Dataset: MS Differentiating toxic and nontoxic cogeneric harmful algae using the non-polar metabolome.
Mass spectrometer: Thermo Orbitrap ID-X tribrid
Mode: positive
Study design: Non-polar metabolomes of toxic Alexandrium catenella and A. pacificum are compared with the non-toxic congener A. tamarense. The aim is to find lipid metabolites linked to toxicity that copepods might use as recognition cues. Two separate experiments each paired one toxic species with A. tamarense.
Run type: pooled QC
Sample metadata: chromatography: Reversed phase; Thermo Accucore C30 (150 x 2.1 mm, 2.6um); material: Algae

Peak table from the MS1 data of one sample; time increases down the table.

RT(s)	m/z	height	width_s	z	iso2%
433	1445.153	7.9e5	4	1	50
433	1274.412	7.7e5	4	-	-
433	1234.365	6.2e5	2	-	-
433	994.777	5.8e5	3	-	-
433	1098.848	4.5e6	3	1	32
433	1229.345	4.4e6	4	1	81
433	992.770	1.7e6	2	-	-
433	1231.367	1.4e6	3	1	33
433	956.783	1.4e6	4	-	-
433	1243.361	1.0e6	3	1	85
433	1006.865	1.0e6	4	1	-
433	1230.366	9.8e5	3	-	-
433	919.679	8.4e5	2	1	-
433	917.721	8.0e5	7	1	-
434	1019.710	3.9e6	3	1	26
434	1960.533	3.2e6	3	-	-
434	1042.786	2.7e6	3	1	28
434	992.849	1.9e6	4	1	19
434	922.771	1.9e6	4	1	-
434	926.723	1.1e6	9	1	-
434	906.776	1.0e6	6	1	-
434	825.680	7.0e5	8	-	-
434	843.648	2.6e6	4	1	17
434	866.724	2.0e6	3	1	-
434	1501.967	7.9e5	4	1	-
434	1516.441	6.8e5	2	1	-
434	1885.426	6.5e5	4	1	81
435	912.765	2.5e6	10	1	17
435	744.654	1.5e6	4	1	-
435	721.578	1.5e6	3	-	-
435	1587.296	1.2e6	3	1	49
435	894.755	8.0e5	3	1	-
435	1683.351	7.1e5	3	1	-
435	772.685	1.2e6	3	-	-
435	743.633	7.9e5	2	-	-
435	1707.350	6.9e5	3	1	-
435	1764.335	6.7e5	3	1	101
436	850.692	3.5e6	4	1	16
436	867.647	3.2e6	4	1	16
436	900.708	2.1e6	4	1	23
436	1733.366	2.0e6	3	1	65
436	1759.381	1.5e6	3	1	71
436	907.815	1.1e6	3	1	-
436	920.828	9.7e5	4	1	-
436	965.800	7.5e5	4	1	-
436	957.831	7.1e5	4	-	-
436	695.577	6.2e5	3	-	-
436	1738.321	6.1e5	3	1	75
436	904.738	6.0e5	2	-	-
436	836.734	4.1e6	5	1	-
436	774.661	1.0e6	7	1	-
436	943.736	6.9e5	7	1	-
436	910.640	6.6e5	3	-	-
437	1648.427	1.6e6	4	1	-
437	890.781	1.0e6	7	-	-
437	1376.952	7.0e5	3	1	-
437	832.739	6.0e5	4	-	-
437	945.831	5.6e5	7	-	-
437	886.750	4.0e6	6	1	-
437	762.661	3.5e6	4	1	16
437	856.739	3.0e6	4	1	15
437	1096.852	2.1e6	4	1	-
437	906.812	2.0e6	4	-	-
437	870.755	1.7e6	3	1	-
437	930.812	9.1e5	6	1	-
437	791.616	8.9e5	4	1	-
437	956.828	8.5e5	6	-	-
437	883.758	7.4e5	5	-	-
437	919.758	6.8e5	3	-	-
437	978.755	5.9e5	3	-	-
437	846.755	5.8e5	3	-	-
438	1024.833	3.4e6	4	1	25
438	1018.786	1.9e6	3	-	-
438	968.770	1.6e6	4	1	-
438	962.781	8.7e5	7	-	-
438	833.743	5.5e5	4	-	-
439	824.713	4.4e6	4	1	18
439	995.710	4.2e6	4	1	20
439	838.729	2.7e6	4	1	15
439	1110.849	2.2e6	3	1	29
439	945.694	2.1e6	4	1	23
439	1019.789	2.0e6	4	1	-
439	1124.864	1.4e6	4	1	42
439	754.635	1.4e6	4	1	-
439	737.608	1.3e6	3	1	-
439	1006.843	8.6e5	6	1	-
439	882.755	7.9e5	7	-	-
439	980.828	7.0e5	6	1	-
439	698.630	5.9e5	4	1	-
439	994.843	5.8e5	7	-	-
439	1086.818	5.6e5	4	-	-
439	1045.726	1.5e6	3	1	27
439	952.739	8.4e5	4	1	-
439	1069.805	7.5e5	4	1	-
439	720.650	6.7e5	4	1	-
439	764.677	5.7e5	3	-	-
440	1402.968	2.2e6	4	1	50
440	1304.385	9.5e5	3	1	87
440	1347.432	9.5e5	3	1	55
440	889.769	8.0e5	9	-	-
440	784.718	7.9e5	4	1	-
440	1317.380	7.1e5	3	1	-
440	1020.859	7.1e5	6	1	-
440	1346.432	6.8e5	3	-	-
440	1888.447	6.7e5	3	1	-
440	843.705	6.4e5	3	1	-
440	834.755	6.3e5	4	1	-
441	1304.365	3.5e6	4	1	54
441	1303.364	2.7e6	4	-	-
441	1811.413	1.5e6	3	1	65
441	1785.398	6.7e5	3	1	-
441	948.801	4.7e6	4	1	25
441	838.750	1.7e6	4	1	-
441	893.743	1.2e6	4	-	-
441	971.790	1.1e6	3	-	-
441	1761.396	1.0e6	3	1	-
441	1327.063	1.0e6	4	1	65
441	871.823	7.7e5	3	-	-
441	945.610	6.5e5	3	1	-
442	942.755	4.4e6	3	-	-
442	869.663	2.6e6	6	1	20
442	876.708	2.5e6	4	1	17
442	1421.153	1.1e6	4	1	50
442	800.677	9.8e5	7	1	-
442	1767.356	7.6e5	4	-	-
442	972.765	7.2e5	3	1	-
442	750.661	6.7e5	3	1	-
442	1510.153	7.7e5	3	1	-
442	724.645	6.2e5	3	1	-
442	935.653	5.6e5	4	-	-
443	872.770	3.3e6	4	1	17
443	882.776	3.2e6	4	1	18
443	1447.168	3.2e6	4	1	48
443	793.632	2.2e6	4	1	-
443	1473.184	1.9e6	4	1	51
443	1723.446	1.8e6	6	1	74
443	913.747	1.2e6	3	-	-
443	1722.445	9.1e5	4	-	-
443	906.776	8.2e5	3	1	-
443	887.732	7.0e5	4	-	-
443	978.870	6.5e5	4	1	-
443	1685.366	5.9e5	5	1	-
444	815.696	2.8e6	3	1	-
444	888.765	1.0e6	12	-	-
444	1050.849	9.2e5	8	1	-
444	971.710	8.9e5	3	1	-
444	1186.901	5.9e5	4	1	-
445	845.663	2.8e6	3	1	-
445	868.739	2.3e6	3	1	-
445	978.754	1.9e6	4	1	-
445	912.766	1.6e6	5	-	-
445	1036.833	1.5e6	8	1	30
445	911.653	6.4e5	3	-	-
445	1644.124	5.9e5	3	1	76
445	1737.397	1.0e6	6	1	106
445	1405.122	9.6e5	4	1	46
446	946.785	1.7e6	4	1	-
446	1505.015	1.4e6	4	1	57
446	1713.395	1.2e6	3	1	82
446	776.677	1.1e6	7	-	-
446	896.770	9.8e5	6	-	-
446	713.649	9.3e5	5	-	-
446	1768.367	8.8e5	4	1	96
446	1217.387	7.3e5	3	-	-
446	1431.137	7.1e5	4	1	-
446	1468.062	6.8e5	4	-	-
446	1763.412	3.7e6	3	1	71
446	1787.412	2.3e6	3	1	104
446	996.801	1.7e6	4	1	-
446	1818.381	1.0e6	4	1	95
446	1869.403	7.8e5	4	-	-
446	1792.367	7.0e5	4	1	74
447	968.771	4.5e6	4	1	31
447	1377.383	3.2e6	3	1	88
447	1863.444	2.6e6	3	1	87
447	1837.429	2.0e6	3	1	-
447	919.746	1.3e6	3	-	-
447	1762.401	1.1e6	3	-	-
447	1378.404	8.2e5	3	1	106
447	1392.399	8.0e5	4	1	75
447	957.795	7.7e5	7	-	-
447	595.472	6.5e5	5	-	-
447	1889.460	6.2e5	3	1	-
447	982.786	5.9e5	5	-	-
447	928.739	3.9e6	5	-	-
447	972.802	3.5e6	3	1	-
447	826.692	3.1e6	4	1	16
447	712.645	1.9e6	5	-	-
447	1798.464	1.6e6	6	1	61
447	173.449	1.2e6	5	-	-
447	1811.413	1.0e6	3	1	-
447	782.724	6.1e5	6	-	-
447	1844.394	5.7e5	4	-	-
448	902.723	4.8e6	4	1	18
448	1018.786	2.3e6	4	1	43
448	852.708	2.3e6	6	1	24
448	866.781	1.8e6	3	1	-
448	892.797	1.7e6	4	1	29
448	930.746	6.4e5	10	1	-
448	893.663	1.1e6	5	-	-
